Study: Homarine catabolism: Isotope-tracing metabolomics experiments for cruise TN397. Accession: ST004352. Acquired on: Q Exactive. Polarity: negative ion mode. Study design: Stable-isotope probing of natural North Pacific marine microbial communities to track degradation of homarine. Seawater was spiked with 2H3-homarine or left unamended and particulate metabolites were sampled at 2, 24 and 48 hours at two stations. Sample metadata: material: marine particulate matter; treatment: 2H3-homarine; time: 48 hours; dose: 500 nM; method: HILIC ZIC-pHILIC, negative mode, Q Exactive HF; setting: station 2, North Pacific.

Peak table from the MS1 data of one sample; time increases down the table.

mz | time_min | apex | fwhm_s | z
123.0302 | 5.93 | 4.6e4 | 5 | -
99.0552 | 5.96 | 5.5e4 | 11 | -
105.9822 | 5.98 | 5.0e4 | 5 | -
237.1242 | 5.99 | 3.5e5 | 288 | -
152.0377 | 5.99 | 1.1e5 | 9 | -
115.0055 | 5.99 | 5.0e4 | 9 | -
164.0570 | 5.99 | 4.9e4 | 14 | -
228.0697 | 6.02 | 6.1e4 | 9 | -
134.0544 | 6.02 | 5.1e4 | 19 | -
227.2015 | 6.02 | 4.5e4 | 17 | -
93.9718 | 6.04 | 4.8e4 | 15 | -
124.0506 | 6.05 | 5.2e5 | 47 | -
118.0400 | 6.05 | 4.9e5 | 84 | -
107.0240 | 6.05 | 3.8e5 | 23 | -
186.0779 | 6.05 | 3.1e5 | 22 | -
134.0713 | 6.05 | 2.3e5 | 25 | -
107.0369 | 6.05 | 1.6e5 | 50 | -
119.0240 | 6.05 | 1.6e5 | 5 | -
213.0890 | 6.05 | 1.3e5 | 17 | -
152.0457 | 6.05 | 1.2e5 | 13 | -
164.0458 | 6.05 | 9.5e4 | 5 | -
172.0701 | 6.05 | 7.3e4 | 6 | -
110.0713 | 6.05 | 7.3e4 | 10 | -
146.0543 | 6.05 | 6.7e4 | 77 | -
176.0823 | 6.05 | 6.7e4 | 18 | -
211.0734 | 6.05 | 6.2e4 | 25 | -
61.0430 | 6.05 | 5.6e4 | 18 | -
176.0572 | 6.05 | 5.5e4 | 13 | -
123.0302 | 6.05 | 5.4e4 | 9 | -
122.0349 | 6.07 | 4.8e5 | 47 | -
146.0463 | 6.07 | 7.3e4 | 13 | -
191.0567 | 6.07 | 4.9e4 | 16 | -
152.0378 | 6.10 | 1.4e5 | 6 | -
165.0186 | 6.10 | 5.7e4 | 30 | -
473.2834 | 6.10 | 4.5e4 | 14 | -
108.0556 | 6.12 | 3.0e5 | 47 | -
141.0296 | 6.12 | 6.2e4 | 30 | -
215.0094 | 6.13 | 6.3e4 | 12 | -
137.0540 | 6.13 | 5.3e4 | 9 | -
66.0166 | 6.13 | 4.8e4 | 7 | -
169.0512 | 6.16 | 7.6e4 | 38 | -
150.0299 | 6.16 | 5.6e4 | 9 | -
69.0082 | 6.17 | 2.4e5 | 18 | -
117.0194 | 6.17 | 9.3e4 | 37 | -
101.0344 | 6.17 | 5.8e4 | 16 | -
211.9124 | 6.17 | 5.3e4 | 12 | -
96.0443 | 6.17 | 5.0e4 | 8 | -
61.0023 | 6.21 | 1.6e5 | 5 | -
214.0807 | 6.21 | 9.0e4 | 20 | -
119.0347 | 6.21 | 6.5e4 | 26 | -
61.9981 | 6.24 | 1.4e5 | 90 | -
199.1699 | 6.24 | 6.3e4 | 57 | -
226.9424 | 6.24 | 5.0e4 | 8 | -
115.0057 | 6.24 | 5.0e4 | 16 | -
76.9868 | 6.27 | 5.5e5 | 4 | -
97.0396 | 6.27 | 4.6e5 | 22 | -
138.0663 | 6.27 | 3.9e5 | 37 | -
159.0291 | 6.27 | 1.8e5 | 20 | -
95.0682 | 6.27 | 1.3e5 | 17 | -
79.0289 | 6.27 | 1.3e5 | 20 | -
122.9747 | 6.27 | 1.2e5 | 23 | -
114.9352 | 6.27 | 1.1e5 | 90 | -
191.0932 | 6.27 | 9.3e4 | 32 | -
122.0237 | 6.27 | 8.4e4 | 19 | -
204.0886 | 6.27 | 7.3e4 | 35 | -
189.0883 | 6.27 | 7.1e4 | 5 | -
106.9797 | 6.28 | 4.6e5 | 14 | -
125.9897 | 6.28 | 2.8e5 | 13 | -
77.9684 | 6.28 | 7.7e4 | 26 | -
82.9598 | 6.28 | 7.4e4 | 26 | -
129.0547 | 6.28 | 6.0e4 | 80 | -
671.1898 | 6.28 | 5.3e4 | 6 | -
79.9561 | 6.30 | 5.4e5 | 18 | -
92.0494 | 6.30 | 1.4e5 | 34 | -
473.2829 | 6.30 | 4.5e4 | 5 | -
172.0067 | 6.31 | 4.0e5 | 15 | -
174.0665 | 6.31 | 6.9e4 | 46 | -
180.0851 | 6.31 | 6.6e4 | 19 | -
136.0394 | 6.33 | 5.1e5 | 23 | -
61.0269 | 6.33 | 1.2e5 | 40 | -
201.0593 | 6.33 | 7.7e4 | 16 | -
121.0590 | 6.33 | 7.4e4 | 55 | -
124.0853 | 6.33 | 4.9e4 | 23 | -
228.0886 | 6.33 | 4.8e4 | 12 | -
96.9763 | 6.34 | 4.0e5 | 138 | -
61.0016 | 6.34 | 3.6e5 | 5 | -
124.9168 | 6.36 | 1.2e5 | 16 | -
158.0715 | 6.36 | 8.3e4 | 16 | -
251.0786 | 6.37 | 1.6e5 | 25 | -
110.0236 | 6.37 | 9.2e4 | 35 | -
129.0184 | 6.37 | 4.6e4 | 16 | -
129.0377 | 6.39 | 3.4e5 | 29 | -
113.0345 | 6.39 | 1.7e5 | 41 | -
179.0568 | 6.39 | 6.2e4 | 9 | -
137.0457 | 6.39 | 6.1e4 | 17 | -
203.0932 | 6.39 | 6.1e4 | 13 | -
117.0447 | 6.39 | 6.0e4 | 9 | -
103.0389 | 6.40 | 1.1e5 | 22 | -
238.1276 | 6.40 | 6.2e4 | 13 | -
80.0242 | 6.40 | 6.0e4 | 12 | -
